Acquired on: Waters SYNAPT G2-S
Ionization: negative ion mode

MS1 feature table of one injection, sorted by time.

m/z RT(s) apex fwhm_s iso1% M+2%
433.235 428 9.7e2 32 - -
343.170 428 9.2e2 15 - -
317.206 428 8.0e2 20 - -
501.260 428 7.3e2 61 - -
491.312 428 7.2e2 28 - -
469.268 428 6.1e2 37 - -
443.256 428 4.9e2 33 - -
539.274 432 1.4e3 49 - -
323.143 432 1.2e3 33 - -
467.218 432 9.3e2 37 - -
578.253 432 8.7e2 24 - -
423.223 432 5.0e2 25 - -
146.960 432 4.2e2 40 - -
279.157 436 1.1e3 12 - -
503.310 436 9.0e2 28 - -
623.329 436 5.6e2 17 - -
246.071 436 5.6e2 20 - -
469.273 436 5.2e2 40 - -
541.283 436 5.2e2 17 - -
417.237 436 3.6e2 33 - -
489.297 436 3.0e2 24 - -
183.137 440 1.3e3 62 - -
479.255 440 9.9e2 45 - -
489.203 440 9.8e2 42 - -
457.235 440 8.9e2 54 - -
347.180 440 7.9e2 45 - -
307.150 440 4.7e2 45 - -
471.103 440 2.3e2 32 - -
328.153 444 9.3e2 25 - -
469.234 444 8.0e2 64 - -
459.250 444 6.9e2 33 - -
481.271 444 6.0e2 57 - -
351.157 444 5.1e2 32 - -
446.238 444 4.2e2 32 - -
335.182 449 9.6e2 28 - -
347.201 449 5.9e2 28 - -
291.154 449 4.5e2 32 - -
281.172 449 3.4e2 36 - -
378.911 449 2.3e2 41 - -
209.152 452 1.3e3 16 - -
